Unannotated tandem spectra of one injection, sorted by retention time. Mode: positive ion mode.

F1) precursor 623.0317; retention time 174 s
mass: [623.030, 558.017, 541.010, 540.006, 478.986, 477.989, 475.995, 457.981, 455.988, 415.971, 413.977, 395.966, 393.969, 373.962, 351.962, 331.951, 290.926, 289.941]
rel_int: [890, 342, 117, 1000, 72, 386, 233, 83, 215, 113, 133, 52, 265, 67, 85, 115, 58, 76]

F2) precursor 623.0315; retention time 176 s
mass: [623.033, 558.016, 541.009, 540.004, 477.990, 475.993, 457.980, 455.987, 415.973, 413.979, 393.969, 353.954, 351.959, 333.947, 331.954, 291.939, 289.941, 287.949]
rel_int: [874, 345, 140, 1000, 382, 215, 76, 190, 123, 172, 190, 57, 85, 50, 107, 54, 69, 58]

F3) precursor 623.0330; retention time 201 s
mass: [623.033, 559.021, 558.019, 541.005, 540.006, 477.989, 475.991, 457.984, 455.990, 415.971, 413.976, 393.972, 373.957, 351.960, 331.957, 289.946, 183.152, 125.990]
rel_int: [916, 57, 347, 119, 1000, 376, 195, 62, 211, 141, 127, 240, 59, 70, 124, 87, 61, 60]

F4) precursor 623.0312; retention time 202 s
mass: [623.032, 558.014, 541.011, 540.008, 477.990, 475.995, 457.980, 455.990, 415.972, 413.974, 393.970, 351.961, 331.953, 329.957, 291.942, 290.931, 289.943, 183.150]
rel_int: [809, 266, 115, 1000, 396, 203, 78, 195, 143, 142, 218, 72, 131, 62, 59, 61, 65, 55]

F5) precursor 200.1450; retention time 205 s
mass: [200.145, 175.065, 172.110, 171.103, 170.095, 157.079, 146.063, 143.071, 132.951]
rel_int: [1000, 172, 251, 507, 759, 53, 75, 65, 80]

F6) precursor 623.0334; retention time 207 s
mass: [623.031, 558.019, 541.005, 540.004, 477.986, 475.992, 457.979, 455.990, 415.974, 413.976, 393.970, 353.955, 351.959, 331.952, 311.952, 290.927, 289.944, 287.949]
rel_int: [897, 356, 150, 1000, 341, 220, 84, 240, 132, 178, 248, 48, 114, 128, 48, 71, 69, 61]

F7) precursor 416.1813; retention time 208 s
mass: [348.124, 347.127, 343.015, 320.241, 319.131, 312.109, 311.103, 301.123, 301.097, 287.101, 269.088, 268.105, 268.075, 267.086, 182.078, 164.073, 138.058, 129.101]
rel_int: [233, 1000, 212, 165, 123, 98, 130, 242, 146, 321, 108, 181, 157, 111, 197, 120, 96, 138]

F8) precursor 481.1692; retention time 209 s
mass: [305.139, 289.122, 288.131, 287.125, 251.116, 217.137, 173.087, 169.132, 169.075, 168.075, 167.070, 139.077, 134.070, 133.065, 133.026, 129.101, 111.083, 105.072]
rel_int: [116, 26, 61, 280, 25, 27, 26, 31, 34, 114, 1000, 47, 82, 894, 31, 31, 33, 73]

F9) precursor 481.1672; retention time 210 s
mass: [404.240, 403.256, 402.260, 402.176, 307.139, 287.130, 245.131, 196.068, 195.115, 177.060, 169.134, 168.072, 167.071, 134.068, 133.064, 129.105, 120.078, 98.066]
rel_int: [54, 82, 230, 56, 54, 161, 90, 52, 87, 53, 114, 97, 1000, 55, 609, 79, 64, 59]

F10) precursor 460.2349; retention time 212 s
mass: [382.291, 381.280, 380.278, 363.264, 362.266, 362.217, 345.260, 344.257, 272.112, 264.121, 186.087, 169.095, 165.096, 137.060, 133.066, 131.048, 130.064, 121.068]
rel_int: [45, 301, 1000, 133, 587, 77, 175, 408, 40, 42, 51, 42, 39, 144, 48, 58, 40, 39]

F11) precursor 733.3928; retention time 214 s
mass: [733.394, 587.278, 586.835, 586.789, 392.229, 391.239, 295.172, 294.177, 294.124, 267.187, 266.195, 229.120, 198.094, 197.133, 195.110, 169.134, 159.084, 126.056]
rel_int: [592, 66, 89, 129, 70, 139, 152, 1000, 82, 62, 79, 64, 68, 134, 303, 213, 63, 117]

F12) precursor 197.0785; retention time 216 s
mass: [171.108, 170.093, 168.052, 167.030, 150.026, 149.023, 121.030, 111.083, 111.045, 108.021]
rel_int: [48, 110, 24, 25, 80, 1000, 207, 25, 36, 27]

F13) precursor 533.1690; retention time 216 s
mass: [359.126, 358.132, 358.095, 357.135, 357.057, 355.101, 340.124, 339.118, 321.103, 281.079, 269.082, 235.046, 217.043, 177.022, 131.049, 129.100, 120.080, 113.022]
rel_int: [102, 259, 110, 1000, 82, 106, 100, 111, 162, 113, 97, 75, 110, 68, 92, 84, 86, 80]

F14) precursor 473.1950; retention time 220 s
mass: [299.123, 299.093, 297.168, 282.124, 281.119, 281.081, 264.107, 263.106, 253.120, 245.097, 235.107, 170.057, 159.078, 149.055, 145.066, 133.063, 107.049, 107.027]
rel_int: [272, 125, 56, 75, 377, 65, 65, 445, 85, 53, 130, 40, 71, 132, 166, 1000, 460, 108]

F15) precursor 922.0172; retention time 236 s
mass: [922.020, 789.983, 689.318, 678.006, 569.205, 467.796, 416.128, 372.207, 311.162, 249.116, 245.116, 231.091, 227.096, 226.167, 216.137, 201.123, 127.115, 120.082]
rel_int: [1000, 55, 48, 48, 46, 44, 50, 45, 45, 57, 51, 76, 57, 46, 70, 46, 45, 69]

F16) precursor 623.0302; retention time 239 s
mass: [623.032, 559.022, 558.015, 541.008, 540.006, 478.985, 477.988, 475.996, 457.975, 455.987, 415.969, 413.979, 393.970, 351.959, 331.953, 290.930, 289.937, 287.945]
rel_int: [892, 58, 357, 107, 1000, 58, 388, 223, 67, 209, 150, 107, 188, 62, 113, 59, 77, 62]

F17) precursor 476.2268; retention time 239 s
mass: [356.265, 339.196, 338.197, 337.195, 337.079, 319.183, 293.213, 254.178, 253.180, 185.092, 175.116, 147.081, 141.022, 136.078, 122.092, 107.011, 104.111, 97.103]
rel_int: [42, 51, 172, 1000, 24, 30, 24, 29, 243, 28, 37, 32, 27, 32, 23, 30, 26, 35]

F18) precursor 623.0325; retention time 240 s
mass: [623.030, 558.017, 541.008, 540.007, 477.991, 475.995, 457.982, 455.988, 415.971, 413.975, 393.968, 353.958, 351.963, 331.954, 290.929, 289.944, 287.948, 269.942]
rel_int: [1000, 335, 136, 922, 444, 239, 59, 140, 158, 139, 236, 63, 65, 98, 47, 58, 61, 46]

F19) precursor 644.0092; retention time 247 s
mass: [644.005, 605.224, 593.281, 587.230, 564.389, 563.390, 563.271, 562.386, 560.336, 545.371, 544.377, 544.300, 543.361, 542.358, 526.365, 397.306, 184.075, 136.076]
rel_int: [114, 55, 46, 55, 94, 264, 58, 1000, 89, 77, 179, 43, 117, 86, 128, 57, 68, 51]

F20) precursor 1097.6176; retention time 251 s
mass: [549.325, 515.301, 514.296, 513.282, 495.274, 451.333, 435.336, 434.332, 433.333, 433.222, 416.317, 415.317, 415.267, 415.215, 397.311, 397.275, 379.305, 217.078]
rel_int: [77, 107, 161, 465, 88, 127, 108, 215, 1000, 66, 122, 362, 108, 71, 136, 56, 64, 62]

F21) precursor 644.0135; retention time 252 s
mass: [572.193, 566.402, 564.393, 563.386, 563.340, 562.383, 555.245, 554.248, 545.388, 544.354, 527.337, 526.375, 463.260, 462.277, 385.292, 276.219, 227.125, 210.052]
rel_int: [63, 87, 83, 123, 112, 507, 164, 1000, 118, 280, 68, 134, 78, 91, 86, 69, 83, 93]

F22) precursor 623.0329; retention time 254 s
mass: [623.032, 558.016, 541.008, 540.006, 478.986, 477.990, 475.994, 457.983, 455.986, 415.970, 413.975, 395.967, 393.969, 353.954, 351.961, 331.953, 290.926, 289.943]
rel_int: [1000, 337, 117, 996, 50, 390, 229, 70, 196, 139, 147, 50, 229, 57, 77, 123, 47, 87]

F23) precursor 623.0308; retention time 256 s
mass: [623.032, 558.018, 541.008, 540.005, 478.986, 477.989, 475.994, 457.984, 455.988, 415.970, 413.977, 393.970, 353.954, 351.959, 331.953, 291.940, 289.941, 269.937]
rel_int: [948, 327, 122, 1000, 48, 378, 210, 64, 203, 125, 136, 200, 43, 72, 104, 48, 65, 40]

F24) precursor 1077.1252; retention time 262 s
mass: [1007.654, 556.296, 555.295, 537.289, 534.316, 533.314, 515.303, 499.292, 498.297, 497.293, 479.278, 475.335, 457.328, 439.319, 418.337, 417.335, 399.326, 381.315]
rel_int: [72, 115, 530, 109, 61, 198, 134, 86, 303, 1000, 144, 86, 70, 70, 122, 351, 151, 75]

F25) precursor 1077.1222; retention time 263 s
mass: [1007.644, 556.301, 555.295, 537.286, 534.314, 533.316, 515.304, 499.298, 498.298, 497.291, 479.282, 475.341, 457.329, 439.317, 418.336, 417.335, 399.326, 381.312]
rel_int: [61, 142, 541, 125, 59, 203, 127, 115, 279, 1000, 116, 91, 83, 103, 85, 383, 198, 99]

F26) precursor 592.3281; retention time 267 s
mass: [514.387, 513.378, 513.310, 512.374, 494.363, 461.267, 435.345, 417.329, 400.325, 399.319, 382.317, 381.318, 363.320, 356.113, 271.210, 123.118, 109.100, 107.091]
rel_int: [77, 362, 97, 1000, 72, 48, 52, 114, 71, 218, 66, 188, 61, 105, 66, 46, 67, 49]

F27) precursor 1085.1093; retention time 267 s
mass: [556.298, 555.297, 538.280, 537.285, 533.314, 515.301, 499.288, 498.295, 497.294, 479.285, 476.343, 475.338, 458.329, 457.328, 439.319, 418.335, 417.335, 399.322]
rel_int: [259, 1000, 72, 278, 163, 66, 73, 173, 532, 99, 77, 365, 93, 277, 268, 72, 224, 107]

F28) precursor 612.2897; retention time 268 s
mass: [609.272, 608.275, 607.282, 607.199, 591.271, 590.274, 589.273, 573.270, 572.269, 571.262, 554.239, 553.251, 535.237, 534.388, 534.346, 491.303, 473.304, 455.279]
rel_int: [75, 170, 484, 70, 109, 348, 612, 110, 325, 1000, 54, 285, 79, 199, 50, 48, 73, 57]

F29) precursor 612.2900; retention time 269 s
mass: [608.285, 607.282, 591.277, 590.271, 589.269, 589.150, 573.278, 572.269, 572.204, 571.261, 571.167, 554.231, 553.249, 535.242, 534.403, 491.306, 474.296, 473.288]
rel_int: [296, 670, 94, 246, 800, 69, 77, 337, 68, 1000, 92, 99, 313, 75, 69, 98, 80, 94]

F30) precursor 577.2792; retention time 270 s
mass: [577.275, 575.271, 481.295, 479.279, 462.288, 399.306, 399.119, 383.146, 381.310, 381.284, 367.278, 363.316, 355.196, 303.248, 196.115, 143.059, 142.940, 104.096]
rel_int: [1000, 40, 24, 29, 29, 39, 30, 24, 45, 33, 31, 47, 23, 24, 34, 25, 373, 42]

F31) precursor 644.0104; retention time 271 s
mass: [644.002, 573.377, 572.360, 565.400, 564.394, 563.391, 562.386, 562.267, 554.373, 545.317, 544.361, 526.327, 431.299, 421.234, 381.307, 327.217, 197.174, 175.150]
rel_int: [194, 41, 80, 50, 120, 412, 1000, 59, 62, 43, 109, 63, 38, 39, 40, 38, 39, 46]

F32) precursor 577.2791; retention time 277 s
mass: [577.277, 575.259, 479.322, 479.287, 462.301, 461.288, 461.237, 417.307, 399.310, 383.324, 381.315, 363.306, 351.208, 283.240, 243.209, 147.115, 142.942, 135.120]
rel_int: [1000, 76, 117, 69, 80, 146, 100, 130, 74, 75, 170, 73, 66, 91, 111, 110, 244, 68]

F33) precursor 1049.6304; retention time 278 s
mass: [533.318, 516.308, 515.305, 499.293, 498.294, 497.287, 481.289, 480.286, 479.282, 461.271, 435.344, 418.338, 418.312, 417.336, 400.327, 399.324, 382.320, 381.315]
rel_int: [123, 81, 275, 76, 171, 531, 71, 141, 445, 113, 107, 148, 111, 485, 273, 1000, 99, 306]

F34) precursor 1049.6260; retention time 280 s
mass: [533.314, 522.283, 515.306, 498.292, 497.288, 482.296, 479.280, 465.289, 464.282, 462.272, 418.309, 417.338, 417.299, 401.329, 400.334, 399.326, 382.313, 381.311]
rel_int: [144, 188, 262, 197, 454, 187, 334, 155, 685, 111, 125, 350, 311, 93, 231, 1000, 95, 300]

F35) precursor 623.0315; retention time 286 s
mass: [623.032, 558.016, 541.006, 540.006, 478.988, 477.988, 475.994, 457.987, 455.986, 415.972, 413.977, 393.971, 373.962, 353.955, 351.959, 331.952, 291.940, 289.943]
rel_int: [915, 333, 118, 1000, 51, 376, 205, 52, 187, 135, 141, 208, 42, 44, 98, 104, 47, 46]

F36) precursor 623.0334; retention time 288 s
mass: [623.032, 559.023, 558.016, 541.008, 540.006, 478.987, 477.989, 475.993, 457.983, 455.987, 415.973, 413.977, 393.970, 353.955, 351.958, 331.954, 289.944, 287.948]
rel_int: [1000, 54, 362, 128, 986, 47, 421, 238, 66, 207, 131, 143, 214, 49, 91, 97, 67, 51]

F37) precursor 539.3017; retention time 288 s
mass: [460.352, 459.339, 443.325, 442.334, 441.331, 425.329, 424.325, 423.321, 423.252, 406.316, 405.315, 383.332, 365.314, 346.274, 283.238, 146.105, 133.104, 109.099]
rel_int: [132, 290, 67, 287, 1000, 54, 219, 626, 63, 83, 295, 56, 80, 43, 42, 35, 55, 36]

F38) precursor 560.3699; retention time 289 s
mass: [560.370, 558.336, 544.368, 543.358, 542.358, 542.189, 540.341, 525.354, 524.353, 514.358, 400.323, 142.939]
rel_int: [317, 25, 45, 338, 1000, 25, 38, 24, 34, 59, 51, 105]

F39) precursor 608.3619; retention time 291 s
mass: [605.265, 588.252, 587.258, 571.232, 570.237, 569.248, 569.095, 553.225, 551.228, 530.405, 529.406, 528.405, 510.396, 431.303, 413.314, 399.320, 355.175, 227.148]
rel_int: [172, 69, 178, 44, 112, 342, 49, 47, 78, 62, 245, 1000, 74, 58, 45, 41, 68, 54]

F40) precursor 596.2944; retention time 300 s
mass: [592.291, 591.289, 574.273, 573.271, 572.266, 571.259, 556.270, 555.261, 554.252, 553.251, 538.235, 537.241, 536.251, 535.240, 535.172, 517.231, 387.326, 369.300]
rel_int: [141, 292, 154, 323, 327, 1000, 120, 477, 226, 800, 140, 149, 236, 831, 169, 194, 155, 113]

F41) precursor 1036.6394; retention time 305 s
mass: [518.321, 517.318, 499.307, 483.298, 482.300, 481.297, 464.290, 463.286, 403.347, 402.343, 401.339, 384.333, 383.329, 365.319]
rel_int: [26, 72, 42, 100, 340, 1000, 44, 120, 20, 130, 370, 39, 123, 59]

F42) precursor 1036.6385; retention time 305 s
mass: [518.321, 517.317, 499.307, 484.297, 483.298, 482.300, 481.297, 464.289, 463.286, 403.346, 402.343, 401.340, 384.333, 383.330, 366.322, 365.319]
rel_int: [20, 59, 38, 25, 94, 332, 1000, 42, 123, 23, 128, 394, 44, 134, 21, 62]

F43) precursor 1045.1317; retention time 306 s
mass: [975.656, 541.300, 540.307, 539.302, 521.293, 518.324, 517.316, 503.281, 499.306, 483.299, 482.302, 481.297, 463.285, 441.331, 423.319, 402.342, 401.339, 383.330]
rel_int: [35, 41, 96, 336, 93, 60, 209, 33, 80, 86, 265, 1000, 69, 60, 29, 61, 200, 64]

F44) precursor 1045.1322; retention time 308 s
mass: [975.673, 541.301, 540.305, 539.302, 521.291, 518.326, 517.319, 499.309, 483.299, 482.300, 481.296, 463.286, 441.335, 423.323, 402.342, 401.340, 383.330, 365.323]
rel_int: [37, 44, 113, 393, 97, 63, 205, 83, 89, 305, 1000, 91, 63, 37, 57, 220, 59, 31]

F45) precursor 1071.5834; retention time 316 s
mass: [937.599, 919.601, 573.267, 556.268, 555.264, 539.294, 538.257, 537.253, 537.185, 482.306, 481.300, 405.318, 402.347, 401.338, 384.331, 383.326, 365.315, 301.245]
rel_int: [233, 145, 229, 204, 404, 193, 193, 355, 167, 157, 314, 141, 135, 290, 216, 1000, 323, 127]

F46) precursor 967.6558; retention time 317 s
mass: [517.316, 483.298, 482.300, 481.296, 465.285, 464.289, 463.286, 415.322, 403.345, 402.342, 401.340, 397.309, 384.334, 383.330, 366.323, 365.319, 215.179, 203.179]
rel_int: [21, 91, 296, 1000, 20, 60, 188, 30, 31, 192, 631, 45, 79, 242, 33, 102, 28, 33]

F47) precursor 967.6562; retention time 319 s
mass: [483.295, 482.300, 481.296, 464.289, 463.284, 415.320, 403.342, 402.343, 401.339, 397.311, 384.332, 383.330, 366.320, 365.319, 243.213, 215.181, 203.180]
rel_int: [102, 309, 1000, 53, 211, 29, 27, 200, 653, 37, 86, 252, 33, 106, 27, 38, 30]

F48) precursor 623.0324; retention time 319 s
mass: [623.032, 559.021, 558.017, 541.007, 540.006, 478.981, 477.987, 475.993, 457.982, 455.988, 415.971, 413.976, 395.963, 393.967, 353.957, 351.960, 331.954, 289.944]
rel_int: [1000, 54, 324, 131, 999, 47, 369, 202, 57, 194, 137, 127, 43, 216, 57, 95, 102, 71]

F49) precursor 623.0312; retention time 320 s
mass: [623.032, 559.018, 558.019, 541.010, 540.006, 478.982, 477.985, 475.995, 457.985, 455.988, 415.970, 413.977, 393.970, 353.954, 351.956, 331.955, 290.928, 289.945]
rel_int: [921, 53, 339, 103, 1000, 48, 345, 215, 75, 187, 162, 137, 217, 50, 88, 131, 50, 64]

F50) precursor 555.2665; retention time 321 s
mass: [555.263, 539.261, 538.373, 538.248, 537.252, 520.357, 520.225, 519.374, 519.253, 476.305, 457.327, 439.243, 383.329, 215.174, 184.069, 163.141, 137.047, 121.105]
rel_int: [1000, 61, 65, 88, 370, 102, 66, 161, 219, 58, 63, 73, 59, 62, 64, 59, 146, 57]

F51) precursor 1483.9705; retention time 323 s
mass: [1033.636, 954.685, 953.688, 519.320, 518.321, 517.318, 501.311, 500.309, 499.309, 483.300, 482.300, 481.297, 463.284, 415.322, 402.338, 401.338, 383.324, 365.316]
rel_int: [27, 22, 27, 60, 153, 566, 22, 49, 167, 118, 331, 1000, 42, 42, 29, 76, 21, 23]

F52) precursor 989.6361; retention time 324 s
mass: [540.291, 539.294, 522.286, 521.289, 504.282, 503.281, 481.291, 473.322, 460.346, 459.343, 442.340, 441.335, 424.323, 423.321, 406.311, 405.305, 402.343, 401.332]
rel_int: [105, 420, 108, 368, 76, 128, 112, 128, 124, 382, 322, 1000, 175, 719, 136, 260, 88, 83]

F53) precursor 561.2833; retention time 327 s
mass: [561.281, 559.275, 528.365, 474.307, 473.312, 397.292, 383.334, 347.195, 197.136, 189.169, 184.073, 160.957, 147.118, 144.916, 142.938, 121.097, 109.095, 98.985]
rel_int: [1000, 70, 28, 47, 60, 29, 46, 32, 32, 41, 44, 35, 32, 38, 480, 33, 34, 28]

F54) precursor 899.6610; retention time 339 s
mass: [460.346, 459.345, 459.327, 449.323, 433.324, 432.322, 431.313, 416.321, 415.318, 414.303, 413.305, 398.313, 397.307, 396.301, 395.291, 379.305, 377.280, 159.119]
rel_int: [128, 183, 195, 95, 88, 105, 238, 163, 610, 96, 280, 361, 1000, 127, 366, 76, 66, 94]

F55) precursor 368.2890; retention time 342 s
mass: [368.291, 348.298, 323.288, 322.288, 254.242, 228.257, 227.256, 227.210, 226.252, 224.241, 149.135, 115.051, 109.105, 97.096]
rel_int: [964, 24, 31, 110, 42, 24, 127, 21, 1000, 22, 23, 63, 22, 22]

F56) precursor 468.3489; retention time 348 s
mass: [468.347, 466.322, 461.302, 416.318, 415.316, 333.252, 305.210, 229.195, 203.178, 184.074, 175.147, 161.131, 135.115, 125.005, 113.100, 109.104, 104.106, 95.076]
rel_int: [291, 109, 177, 311, 586, 109, 158, 117, 152, 1000, 105, 104, 95, 174, 94, 129, 889, 118]

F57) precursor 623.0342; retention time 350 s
mass: [623.029, 558.015, 557.954, 541.012, 540.006, 477.989, 475.990, 457.984, 455.988, 417.237, 415.971, 413.979, 393.971, 353.960, 351.956, 331.950, 291.938, 289.942]
rel_int: [933, 312, 70, 136, 1000, 389, 212, 61, 215, 78, 112, 146, 235, 64, 95, 117, 75, 59]

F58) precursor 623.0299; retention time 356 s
mass: [623.032, 558.016, 557.950, 541.003, 540.006, 478.988, 477.989, 475.994, 455.989, 415.970, 413.977, 393.966, 391.968, 351.959, 331.953, 291.937, 290.925, 274.930]
rel_int: [827, 285, 69, 120, 1000, 50, 399, 316, 235, 126, 159, 203, 54, 120, 140, 71, 60, 51]

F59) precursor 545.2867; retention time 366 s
mass: [545.288, 487.249, 486.265, 485.272, 485.213, 455.288, 339.288, 339.220, 265.258, 195.004, 184.076, 160.950, 149.124, 146.983, 144.911, 142.936, 104.107, 98.052]
rel_int: [1000, 44, 48, 203, 103, 27, 111, 31, 31, 59, 110, 81, 23, 107, 36, 743, 46, 25]

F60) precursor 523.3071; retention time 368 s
mass: [445.294, 444.345, 443.348, 426.343, 425.336, 408.337, 407.330, 407.293, 367.343, 352.287, 339.287, 306.266, 258.093, 185.074, 185.038, 184.074, 125.001, 104.107]
rel_int: [24, 25, 102, 59, 150, 28, 83, 47, 26, 87, 50, 23, 23, 103, 23, 1000, 56, 175]

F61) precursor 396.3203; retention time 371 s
mass: [396.321, 368.314, 351.293, 350.312, 331.216, 282.286, 280.289, 255.286, 255.218, 254.282, 254.199, 252.259, 227.180, 171.059, 159.120, 119.094, 115.050, 97.104]
rel_int: [1000, 30, 17, 112, 19, 21, 16, 142, 18, 749, 22, 18, 20, 18, 24, 24, 47, 30]

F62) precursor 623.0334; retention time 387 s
mass: [623.036, 558.021, 541.004, 540.002, 477.987, 475.994, 457.984, 455.987, 415.974, 413.977, 393.969, 351.955, 333.933, 331.952, 291.938, 290.928, 269.937, 184.075]
rel_int: [931, 246, 139, 1000, 374, 252, 128, 221, 154, 174, 213, 82, 53, 129, 62, 53, 56, 78]

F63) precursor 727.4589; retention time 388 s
mass: [727.461, 667.486, 457.306, 401.274, 399.355, 399.317, 339.302, 319.224, 315.176, 279.235, 251.219, 243.130, 215.185, 184.072, 183.139, 177.129, 141.123, 122.962]
rel_int: [1000, 9, 13, 8, 7, 10, 8, 7, 7, 17, 11, 8, 7, 138, 33, 9, 7, 7]

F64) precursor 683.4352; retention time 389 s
mass: [683.434, 622.031, 504.350, 457.317, 366.248, 359.244, 319.174, 262.884, 257.227, 243.112, 232.098, 207.098, 199.066, 186.083, 184.072, 131.087, 106.050, 98.987]
rel_int: [1000, 16, 7, 16, 7, 7, 7, 9, 8, 11, 8, 9, 7, 7, 29, 10, 11, 9]

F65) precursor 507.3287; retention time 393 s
mass: [507.328, 421.213, 334.975, 243.120, 240.095, 199.045, 185.991, 185.077, 184.073, 184.033, 181.023, 171.063, 155.068, 155.017, 124.999, 121.103, 109.102, 104.107]
rel_int: [1000, 18, 12, 24, 49, 15, 14, 13, 430, 40, 23, 20, 23, 12, 142, 13, 18, 453]

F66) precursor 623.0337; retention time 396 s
mass: [623.034, 558.017, 541.008, 540.008, 477.987, 475.996, 455.984, 415.968, 413.974, 395.973, 393.971, 353.957, 351.959, 331.949, 329.954, 291.938, 289.945, 287.938]
rel_int: [1000, 338, 166, 805, 387, 233, 247, 131, 142, 57, 238, 55, 57, 96, 51, 53, 54, 52]

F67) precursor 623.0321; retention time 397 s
mass: [623.030, 558.018, 541.012, 540.008, 478.968, 477.987, 475.991, 457.975, 455.989, 415.972, 414.956, 413.978, 395.972, 393.967, 351.958, 331.955, 290.934, 125.991]
rel_int: [903, 454, 200, 1000, 76, 339, 268, 59, 217, 104, 53, 210, 63, 201, 79, 133, 58, 77]

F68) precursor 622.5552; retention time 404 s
mass: [558.019, 540.004, 477.987, 475.995, 455.987, 324.273, 323.274, 322.270]
rel_int: [33, 84, 36, 23, 21, 23, 207, 1000]

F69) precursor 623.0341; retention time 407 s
mass: [623.033, 558.018, 541.018, 540.007, 478.992, 477.990, 475.995, 455.991, 415.967, 413.974, 393.972, 353.951, 351.965, 331.952, 323.274, 322.271, 289.938, 269.934]
rel_int: [932, 397, 115, 935, 76, 446, 306, 186, 136, 171, 296, 74, 75, 143, 212, 1000, 73, 72]

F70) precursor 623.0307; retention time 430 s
mass: [623.035, 558.022, 541.012, 540.004, 477.986, 475.995, 457.989, 455.979, 415.972, 413.973, 393.973, 351.960, 333.953, 331.959, 289.946, 274.937, 245.942, 184.075]
rel_int: [1000, 311, 166, 952, 457, 286, 109, 247, 158, 157, 259, 78, 68, 110, 82, 88, 64, 91]

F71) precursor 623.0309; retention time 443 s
mass: [623.030, 558.023, 541.014, 540.006, 478.984, 477.988, 475.994, 457.977, 455.977, 415.974, 413.977, 393.972, 353.960, 351.963, 331.951, 291.938, 289.940, 269.941]
rel_int: [967, 265, 103, 1000, 85, 491, 261, 93, 219, 166, 234, 318, 86, 106, 132, 82, 105, 112]

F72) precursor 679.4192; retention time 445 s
mass: [679.413, 677.414, 478.326, 401.223, 376.216, 375.221, 375.182, 352.229, 352.130, 351.225, 351.152, 350.283, 349.204, 184.077]
rel_int: [1000, 41, 19, 41, 23, 153, 25, 63, 24, 224, 34, 38, 43, 116]

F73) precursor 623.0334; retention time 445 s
mass: [623.029, 558.018, 557.974, 541.011, 540.006, 539.900, 478.991, 477.986, 475.996, 457.987, 455.983, 415.974, 413.971, 393.971, 351.961, 331.951, 291.938, 289.944]
rel_int: [658, 345, 114, 154, 1000, 85, 73, 316, 223, 97, 246, 158, 164, 158, 93, 88, 96, 75]

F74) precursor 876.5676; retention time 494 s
mass: [809.584, 808.576, 807.572, 806.561, 750.506, 749.510, 748.504, 747.497, 626.528, 625.524, 624.492, 623.500, 603.539, 601.513, 305.971, 264.269, 184.073, 146.983]
rel_int: [350, 754, 275, 491, 208, 519, 140, 370, 189, 317, 148, 333, 110, 135, 107, 132, 261, 1000]

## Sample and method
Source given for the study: animalia
MS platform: maXis
Preparation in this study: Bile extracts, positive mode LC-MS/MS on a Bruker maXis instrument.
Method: positive mode LC-MS/MS, maXis
Material: bile
Study: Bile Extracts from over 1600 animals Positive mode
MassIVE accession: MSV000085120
